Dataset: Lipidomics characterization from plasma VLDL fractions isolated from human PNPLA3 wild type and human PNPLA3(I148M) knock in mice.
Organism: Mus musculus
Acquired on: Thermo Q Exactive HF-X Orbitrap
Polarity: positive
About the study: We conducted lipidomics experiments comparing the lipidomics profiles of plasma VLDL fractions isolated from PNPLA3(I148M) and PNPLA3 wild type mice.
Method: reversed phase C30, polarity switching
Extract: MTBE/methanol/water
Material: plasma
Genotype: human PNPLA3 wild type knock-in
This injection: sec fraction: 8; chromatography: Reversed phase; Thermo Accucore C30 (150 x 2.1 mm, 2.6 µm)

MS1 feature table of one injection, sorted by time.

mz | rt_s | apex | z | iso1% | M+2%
269.065 | 48 | 1.7e5 | - | - | -
290.074 | 48 | 9.8e4 | - | - | -
355.934 | 56 | 4.0e5 | - | - | -
313.996 | 60 | 3.9e5 | - | - | -
429.319 | 60 | 2.0e5 | - | - | -
256.821 | 60 | 1.4e5 | - | - | -
311.045 | 60 | 1.2e5 | - | - | -
413.324 | 60 | 1.1e5 | - | - | -
356.285 | 60 | 9.8e4 | - | - | -
575.413 | 60 | 9.6e4 | - | - | -
208.154 | 61 | 3.4e5 | - | - | -
344.228 | 61 | 3.2e5 | - | - | -
399.308 | 61 | 3.0e5 | 1 | 23 | -
272.970 | 61 | 2.5e5 | - | - | -
341.266 | 61 | 2.4e5 | - | - | -
388.254 | 61 | 2.4e5 | - | - | -
432.280 | 61 | 2.1e5 | - | - | -
487.361 | 61 | 2.0e5 | 1 | 26 | -
385.292 | 61 | 1.9e5 | - | - | -
415.303 | 61 | 1.8e5 | - | - | -
457.350 | 61 | 1.6e5 | - | - | -
218.920 | 61 | 1.6e5 | - | - | -
349.183 | 61 | 1.5e5 | - | - | -
275.110 | 61 | 1.4e5 | - | - | -
206.894 | 61 | 1.3e5 | - | - | -
369.298 | 61 | 1.3e5 | - | - | -
314.779 | 61 | 1.3e5 | - | - | -
432.694 | 61 | 1.3e5 | - | - | -
430.697 | 61 | 1.2e5 | - | - | -
372.738 | 61 | 1.2e5 | - | - | -
313.235 | 61 | 1.1e5 | - | - | -
244.034 | 61 | 1.1e5 | - | - | -
473.345 | 61 | 1.0e5 | - | - | -
319.136 | 61 | 1.0e5 | - | - | -
374.735 | 61 | 1.0e5 | - | - | -
208.891 | 61 | 1.0e5 | - | - | -
393.209 | 61 | 9.4e4 | - | - | -
520.333 | 61 | 9.3e4 | - | - | -
457.277 | 62 | 1.7e5 | - | - | -
245.100 | 62 | 2.1e5 | - | - | -
